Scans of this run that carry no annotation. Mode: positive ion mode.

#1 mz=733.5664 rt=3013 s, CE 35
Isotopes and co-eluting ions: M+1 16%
mz,intensity
716.250,7
715.372,7
705.590,5
655.419,2
621.540,9
620.739,3
617.490,2
612.490,2
571.552,100
570.812,47
553.790,8
553.124,10
548.253,2
535.885,5
508.183,3
438.343,4
263.287,3

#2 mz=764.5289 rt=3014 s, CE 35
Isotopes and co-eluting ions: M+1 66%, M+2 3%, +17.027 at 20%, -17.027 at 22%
mz,intensity
747.552,5
746.631,8
745.951,5
736.304,3
733.340,3
732.453,5
731.395,3
729.338,10
723.704,4
711.706,4
705.727,4
665.411,5
652.460,16
651.392,22
630.173,3
624.336,4
623.342,7
585.427,100
570.567,3
567.505,13
553.389,4
523.295,3
493.504,4
475.366,3
473.381,4
465.316,4
333.362,4
323.166,3

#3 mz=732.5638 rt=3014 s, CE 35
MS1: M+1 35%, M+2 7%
mz,intensity
714.531,3
620.493,5
570.359,100
552.375,10

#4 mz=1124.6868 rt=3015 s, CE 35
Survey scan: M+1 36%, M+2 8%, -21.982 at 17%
mz,intensity
1106.593,26
1105.647,18
1096.738,4
1095.667,4
1067.685,2
1066.615,100
1065.659,84
1038.635,4
1037.650,3
995.586,6
994.599,7
864.565,2

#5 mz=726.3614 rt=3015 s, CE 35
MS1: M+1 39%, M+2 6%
mz,intensity
712.297,6
708.735,18
707.905,49
662.495,9
628.619,11
627.528,13
614.472,7
613.426,100
611.164,5
609.359,23
608.045,10
597.123,14
596.338,68
595.283,7
582.809,10
525.346,5
524.411,11
513.564,6
499.585,14
470.365,7
461.674,5
459.129,5
431.188,6
413.277,5
372.330,5
341.654,3
334.249,4
257.245,4

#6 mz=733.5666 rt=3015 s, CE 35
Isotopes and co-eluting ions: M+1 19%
mz,intensity
716.568,2
715.555,14
635.496,6
621.193,3
612.239,4
602.911,4
597.311,3
593.059,6
571.448,100
570.651,38
568.493,2
553.492,5
548.166,4
495.363,3
481.461,4
455.722,2
323.360,3
307.381,3

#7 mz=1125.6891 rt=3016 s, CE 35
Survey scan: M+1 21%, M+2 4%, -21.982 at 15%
mz,intensity
1107.648,26
1106.587,15
1097.685,4
1096.590,2
1067.621,100
1066.573,74
1039.660,4
1038.636,3
996.581,6
995.625,5

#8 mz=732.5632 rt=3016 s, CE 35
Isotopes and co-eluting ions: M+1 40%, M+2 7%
mz,intensity
714.478,4
620.595,4
570.345,100
552.459,9

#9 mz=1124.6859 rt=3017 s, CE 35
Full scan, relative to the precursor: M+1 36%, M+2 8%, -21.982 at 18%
mz,intensity
1106.585,27
1105.577,8
1096.689,3
1067.561,2
1066.686,100
1065.834,54
1038.675,4
995.672,7
994.664,5

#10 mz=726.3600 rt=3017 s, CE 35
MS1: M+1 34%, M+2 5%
mz,intensity
709.740,12
708.153,7
707.338,13
669.876,7
664.122,12
639.304,7
631.858,18
627.599,41
621.245,10
614.485,15
613.418,100
612.774,18
609.512,15
596.296,15
560.401,12
545.305,6
536.837,6
514.249,6
506.312,8
459.350,5
415.072,5
404.438,26
371.186,9
368.291,6
365.911,5
310.930,9
252.917,21
224.876,8

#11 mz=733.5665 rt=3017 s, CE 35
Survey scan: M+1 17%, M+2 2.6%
mz,intensity
716.242,8
715.498,8
705.194,3
701.563,5
673.606,2
635.485,8
621.449,13
612.382,15
604.214,3
592.488,5
571.499,100
570.686,27
553.629,25
552.965,30
535.328,2
533.580,3
512.404,4
492.309,5
473.362,2
455.435,6
453.452,2
451.431,2
448.160,6
391.182,4
323.156,3

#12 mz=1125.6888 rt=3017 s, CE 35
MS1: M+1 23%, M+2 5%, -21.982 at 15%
mz,intensity
1107.671,19
1106.624,21
1097.753,4
1096.663,3
1067.634,73
1066.626,100
1039.653,3
1038.634,4
996.643,5
995.566,8
864.562,2

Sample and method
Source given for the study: Brassica oleracea var. capitata
Acquired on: LTQ-FT (Thermo Fisher Scientific)
Run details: tissue: leaf; organism: Brassica oleracea var. capitata; cultivar: Satsuki Jouou
Dataset: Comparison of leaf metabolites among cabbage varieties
